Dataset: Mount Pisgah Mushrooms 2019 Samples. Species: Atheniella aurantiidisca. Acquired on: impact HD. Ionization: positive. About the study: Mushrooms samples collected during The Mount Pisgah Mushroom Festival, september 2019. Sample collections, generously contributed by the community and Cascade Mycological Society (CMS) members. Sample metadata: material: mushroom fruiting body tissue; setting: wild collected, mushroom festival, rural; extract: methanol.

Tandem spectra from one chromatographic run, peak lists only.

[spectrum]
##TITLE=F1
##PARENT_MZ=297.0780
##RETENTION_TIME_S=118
mz         INTENSITY
210.040    999
192.027    753
164.031    246
193.031    116
166.045    109
211.045    106
136.046    90
119.022    86
297.074    71
252.052    65

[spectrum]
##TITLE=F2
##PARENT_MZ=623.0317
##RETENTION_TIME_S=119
mz         INTENSITY
623.031    999
540.005    930
477.985    391
558.014    326
393.963    215
475.988    209
455.983    180
415.965    137
413.969    134
541.006    125

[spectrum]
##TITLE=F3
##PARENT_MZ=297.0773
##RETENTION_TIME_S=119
mz         INTENSITY
210.040    999
192.028    896
164.030    227
136.048    189
177.055    129
211.043    112
166.044    111
193.030    93
252.051    52
190.010    51

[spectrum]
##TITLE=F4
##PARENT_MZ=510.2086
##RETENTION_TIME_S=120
mz         INTENSITY
145.036    999
177.011    312
130.024    293
199.051    205
195.025    203
181.037    125
136.050    123
127.023    100
146.038    97
159.984    95

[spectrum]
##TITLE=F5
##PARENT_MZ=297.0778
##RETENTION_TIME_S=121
mz         INTENSITY
210.040    999
192.028    796
136.049    191
164.030    147
166.044    128
193.031    117
211.043    80
297.077    72
252.054    55
177.059    54

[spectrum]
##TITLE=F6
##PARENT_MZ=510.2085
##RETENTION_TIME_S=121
mz         INTENSITY
145.036    999
130.025    414
177.011    331
199.051    280
195.023    140
306.065    114
209.059    104
256.079    104
278.128    103
99.024     90

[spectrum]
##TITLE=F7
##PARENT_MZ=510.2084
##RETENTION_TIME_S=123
mz         INTENSITY
145.037    999
177.012    525
130.024    523
199.051    404
256.078    210
274.091    193
181.038    137
153.044    126
278.126    119
129.075    114

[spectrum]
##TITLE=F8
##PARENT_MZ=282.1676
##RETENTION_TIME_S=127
mz         INTENSITY
236.159    999
110.044    175
237.161    163
282.168    121
120.052    69
72.048     65
152.070    63
165.078    59
81.038     56
99.051     56

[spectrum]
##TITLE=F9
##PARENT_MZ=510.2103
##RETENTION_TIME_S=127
mz         INTENSITY
145.036    999
130.024    449
199.052    375
177.012    337
99.026     235
256.080    147
274.089    116
153.041    105
181.039    102
381.161    102

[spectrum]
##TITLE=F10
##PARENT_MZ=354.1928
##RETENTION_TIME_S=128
mz         INTENSITY
136.061    999
182.071    994
166.038    266
95.056     261
306.169    134
110.042    122
120.028    107
141.065    92
123.054    90
221.022    82

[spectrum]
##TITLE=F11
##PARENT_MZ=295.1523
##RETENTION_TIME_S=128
mz         INTENSITY
136.050    999
91.024     252
119.021    232
137.054    100
162.023    97
120.027    70
81.037     57
120.055    55
150.053    48
107.057    46

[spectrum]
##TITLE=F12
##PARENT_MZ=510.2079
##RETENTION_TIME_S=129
mz         INTENSITY
145.036    999
199.052    406
177.011    369
130.023    348
99.025     240
195.023    166
274.089    150
267.106    136
256.080    117
146.040    117

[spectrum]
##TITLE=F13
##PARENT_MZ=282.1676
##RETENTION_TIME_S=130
mz         INTENSITY
236.159    999
237.164    173
110.044    124
282.166    101
221.147    77
120.052    60
209.144    45
84.049     43

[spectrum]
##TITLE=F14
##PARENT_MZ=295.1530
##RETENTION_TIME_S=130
mz         INTENSITY
136.050    999
119.021    208
91.023     167
162.018    59
137.054    56
84.049     48
86.065     42

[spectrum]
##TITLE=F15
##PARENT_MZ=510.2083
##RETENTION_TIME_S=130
mz         INTENSITY
145.036    999
130.024    353
177.011    328
199.052    307
99.025     164
195.023    159
274.090    158
181.039    132
177.995    112
256.076    104

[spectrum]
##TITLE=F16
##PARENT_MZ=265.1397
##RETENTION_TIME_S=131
mz         INTENSITY
120.054    999
116.043    180
72.047     155
103.026    114
121.056    95
130.039    87
166.064    80
131.058    68
84.049     59
117.043    53

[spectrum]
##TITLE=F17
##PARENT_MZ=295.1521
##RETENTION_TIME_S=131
mz         INTENSITY
136.050    999
119.022    234
91.023     197
137.052    77
162.020    48

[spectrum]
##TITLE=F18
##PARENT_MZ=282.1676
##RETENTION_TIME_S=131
mz         INTENSITY
236.159    999
110.043    187
237.160    120
282.165    80
221.145    73
120.056    54
151.019    43
221.028    42

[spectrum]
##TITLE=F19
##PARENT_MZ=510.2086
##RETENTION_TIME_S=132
mz         INTENSITY
145.036    999
177.011    479
199.052    398
130.024    360
99.026     211
256.078    167
177.997    158
181.039    146
274.089    131
153.042    115

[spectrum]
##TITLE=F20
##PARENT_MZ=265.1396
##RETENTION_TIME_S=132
mz         INTENSITY
120.054    999
72.047     165
103.025    145
116.043    113
70.032     95
121.057    64
153.079    64
84.996     63
166.064    51

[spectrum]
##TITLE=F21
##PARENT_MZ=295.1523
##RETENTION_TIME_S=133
mz         INTENSITY
136.050    999
119.022    166
91.024     125
162.018    91
137.053    75

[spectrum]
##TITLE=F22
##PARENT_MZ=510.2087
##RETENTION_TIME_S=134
mz         INTENSITY
145.036    999
177.012    412
130.024    343
199.051    310
99.026     257
274.089    172
195.023    151
256.077    149
177.996    142
181.040    121

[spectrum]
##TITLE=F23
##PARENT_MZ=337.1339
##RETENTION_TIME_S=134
mz         INTENSITY
136.050    999
165.032    542
182.060    518
162.032    282
123.017    274
134.034    227
119.022    171
133.037    160
286.094    156
147.019    139

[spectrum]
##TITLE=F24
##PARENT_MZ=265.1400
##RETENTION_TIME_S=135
mz         INTENSITY
120.054    999
116.044    180
121.056    123
103.026    109
70.030     63
153.079    61
91.022     52
86.064     51
72.047     51
93.039     44

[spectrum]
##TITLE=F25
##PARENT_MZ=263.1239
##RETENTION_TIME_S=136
mz         INTENSITY
120.054    999
116.043    212
243.096    119
103.024    81
121.059    72
70.032     67
84.998     63
215.101    59
121.038    52

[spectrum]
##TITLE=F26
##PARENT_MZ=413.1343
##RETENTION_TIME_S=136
mz         INTENSITY
136.037    999
110.042    781
156.053    693
162.018    605
368.207    297
281.086    281
86.064     149
163.021    146
129.076    135
70.032     126

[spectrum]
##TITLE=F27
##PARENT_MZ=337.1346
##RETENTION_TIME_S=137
mz         INTENSITY
136.050    999
165.032    873
182.060    496
162.032    492
123.018    363
134.034    258
147.020    198
119.022    184
286.094    165
133.035    154

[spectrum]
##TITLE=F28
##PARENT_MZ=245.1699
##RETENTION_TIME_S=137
mz         INTENSITY
86.065     999
84.996     433
136.035    183
120.053    126
161.071    122
135.055    115
149.072    89
133.075    87
97.010     85
105.041    85

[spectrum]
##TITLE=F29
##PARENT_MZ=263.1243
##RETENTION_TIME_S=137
mz         INTENSITY
120.054    999
116.043    241
103.025    145
70.031     91
121.057    81
157.054    44
86.064     44

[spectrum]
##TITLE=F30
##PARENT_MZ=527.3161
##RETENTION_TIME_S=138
mz         INTENSITY
169.112    999
197.109    802
268.152    450
357.203    432
171.091    175
162.033    136
170.113    117
161.068    113
358.207    100
70.032     100

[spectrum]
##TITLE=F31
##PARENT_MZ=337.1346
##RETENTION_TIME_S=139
mz         INTENSITY
136.051    999
165.032    751
182.060    460
162.032    331
134.034    309
123.017    287
147.020    241
119.021    194
133.035    192
245.112    146

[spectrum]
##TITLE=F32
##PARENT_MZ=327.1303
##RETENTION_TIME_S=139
mz         INTENSITY
327.131    999
120.055    366
129.076    168
325.151    120
70.031     114
110.043    108
86.064     89
136.049    77
325.110    76
105.041    75

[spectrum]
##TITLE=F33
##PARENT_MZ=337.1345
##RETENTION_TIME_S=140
mz         INTENSITY
136.050    999
165.032    732
182.061    405
162.032    287
134.034    283
123.017    281
286.093    165
147.019    140
119.022    117
133.036    113

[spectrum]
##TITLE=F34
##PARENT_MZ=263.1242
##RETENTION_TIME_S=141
mz         INTENSITY
120.054    999
116.043    263
103.026    127
121.057    81
70.031     64

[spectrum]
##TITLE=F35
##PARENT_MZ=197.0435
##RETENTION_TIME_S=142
mz         INTENSITY
137.017    999
197.042    407
120.984    358
121.990    303
138.023    291
91.023     260
154.021    191
180.039    175
105.041    134
70.031     106

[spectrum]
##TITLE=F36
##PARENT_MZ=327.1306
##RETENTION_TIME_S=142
mz         INTENSITY
327.130    999
136.050    188
309.120    121
86.065     104
116.043    104
133.075    102
110.043    90
84.048     87
70.031     66
215.122    65

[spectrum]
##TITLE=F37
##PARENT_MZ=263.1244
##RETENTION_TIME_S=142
mz         INTENSITY
120.054    999
116.043    206
103.025    129
70.032     122
121.057    84
191.087    50
263.123    44

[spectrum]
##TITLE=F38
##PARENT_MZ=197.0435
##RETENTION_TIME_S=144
mz         INTENSITY
137.016    999
120.984    527
197.043    485
138.024    454
91.023     326
121.991    283
154.021    191
180.039    116
105.040    102
182.019    90

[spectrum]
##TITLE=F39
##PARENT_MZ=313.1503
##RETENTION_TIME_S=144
mz         INTENSITY
313.150    999
311.135    161
110.042    145
129.075    120
156.052    75
295.140    75
208.022    72
190.011    70
123.017    69
120.053    64

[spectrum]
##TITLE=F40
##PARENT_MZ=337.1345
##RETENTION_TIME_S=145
mz         INTENSITY
136.050    999
165.032    752
182.060    433
162.032    335
134.034    285
123.017    266
286.094    145
147.020    144
119.022    135
133.035    135

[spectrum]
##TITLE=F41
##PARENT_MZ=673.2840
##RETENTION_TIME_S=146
mz         INTENSITY
162.032    999
271.057    651
342.134    278
403.117    219
474.194    199
294.095    193
492.205    186
289.070    171
360.144    135
286.094    114

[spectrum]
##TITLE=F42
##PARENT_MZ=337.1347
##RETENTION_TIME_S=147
mz         INTENSITY
136.050    999
165.032    827
182.060    395
162.032    328
123.018    292
134.034    264
147.020    146
119.021    140
286.095    129
133.035    118

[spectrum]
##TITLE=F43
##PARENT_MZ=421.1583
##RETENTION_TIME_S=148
mz         INTENSITY
152.014    999
270.121    744
149.050    737
252.108    718
137.070    599
165.068    545
155.084    525
293.104    507
70.031     479
110.042    468

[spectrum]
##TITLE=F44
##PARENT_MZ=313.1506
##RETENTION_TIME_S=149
mz         INTENSITY
313.150    999
226.036    171
208.024    108
294.193    83
190.011    67
311.134    64
156.054    58
120.053    53
295.143    51
110.042    51

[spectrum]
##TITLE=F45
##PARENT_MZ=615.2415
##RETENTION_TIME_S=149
mz         INTENSITY
327.131    999
249.071    505
313.150    318
328.133    135
136.050    130
184.051    80
182.060    77
223.090    74
250.074    74
329.119    59

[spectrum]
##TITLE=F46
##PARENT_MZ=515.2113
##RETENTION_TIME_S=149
mz         INTENSITY
162.033    999
313.150    259
134.035    226
136.050    216
86.066     160
182.060    124
329.115    124
263.088    122
129.076    105
173.071    84

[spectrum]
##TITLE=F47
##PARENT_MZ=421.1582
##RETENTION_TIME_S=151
mz         INTENSITY
152.014    999
137.070    753
270.119    717
149.050    623
252.108    551
206.099    545
155.084    459
165.069    381
156.006    364
224.111    328

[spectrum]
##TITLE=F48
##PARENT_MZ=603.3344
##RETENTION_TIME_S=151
mz         INTENSITY
313.151    999
311.135    223
271.164    223
314.157    223
299.159    194
86.064     96
173.107    75
186.067    75
129.075    73
312.136    70

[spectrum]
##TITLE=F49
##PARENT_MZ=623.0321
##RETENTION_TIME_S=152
mz         INTENSITY
623.032    999
540.004    808
477.985    306
558.015    239
393.963    192
475.990    156
455.982    134
413.970    125
415.966    123
541.006    98

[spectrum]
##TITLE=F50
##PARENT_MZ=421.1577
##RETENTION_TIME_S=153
mz         INTENSITY
137.071    999
149.050    999
152.014    928
284.137    822
270.120    655
293.103    539
252.107    474
206.099    443
165.068    425
95.055     422

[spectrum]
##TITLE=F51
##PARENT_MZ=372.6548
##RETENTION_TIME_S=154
mz         INTENSITY
130.060    999
136.049    762
165.032    583
182.060    536
84.049     391
286.096    335
208.080    323
129.075    320
86.065     280
162.033    271

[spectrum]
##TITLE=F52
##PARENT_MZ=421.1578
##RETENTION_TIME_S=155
mz         INTENSITY
137.071    999
152.014    965
270.119    940
284.135    830
206.099    459
95.055     458
252.107    450
156.006    440
155.084    391
165.068    358

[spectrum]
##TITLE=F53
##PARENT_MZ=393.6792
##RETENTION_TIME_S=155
mz         INTENSITY
86.065     999
279.121    780
162.032    748
136.049    698
182.061    550
165.032    533
201.103    444
271.057    414
130.024    330
134.033    329

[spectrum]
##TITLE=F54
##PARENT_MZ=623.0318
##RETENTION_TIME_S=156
mz         INTENSITY
623.031    999
540.003    762
477.986    227
558.018    187
475.989    151
393.963    131
455.982    124
415.966    100
413.970    82
541.005    82

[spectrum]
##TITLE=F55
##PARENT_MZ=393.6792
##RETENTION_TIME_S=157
mz         INTENSITY
162.032    999
86.065     979
136.050    717
165.033    702
182.060    630
133.035    557
271.056    494
134.034    431
388.141    407
315.122    399

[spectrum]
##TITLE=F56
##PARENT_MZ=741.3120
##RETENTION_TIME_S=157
mz         INTENSITY
245.097    999
162.032    619
263.088    503
316.117    133
246.100    110
136.051    105
408.170    90
134.034    77
264.090    75
163.036    47

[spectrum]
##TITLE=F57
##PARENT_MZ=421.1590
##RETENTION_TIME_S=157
mz         INTENSITY
284.136    999
137.071    318
285.139    167
155.083    141
238.127    134
170.023    127
165.069    125
152.014    119
266.123    108
134.002    101

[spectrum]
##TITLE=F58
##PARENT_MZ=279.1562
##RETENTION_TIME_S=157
mz         INTENSITY
262.129    999
120.053    442
234.131    306
86.065     170
263.133    167
216.120    134
244.117    96
119.046    83
147.044    74
235.135    55

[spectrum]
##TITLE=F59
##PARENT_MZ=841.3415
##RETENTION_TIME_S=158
mz         INTENSITY
245.098    999
249.072    697
363.119    265
320.114    190
434.163    176
408.170    159
597.231    151
347.129    138
186.066    124
136.049    123

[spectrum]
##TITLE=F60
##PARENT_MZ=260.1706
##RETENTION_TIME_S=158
mz         INTENSITY
84.997     999
201.093    140
260.171    111
144.077    75
93.041     47
70.032     46
84.049     46
145.077    44
230.114    43
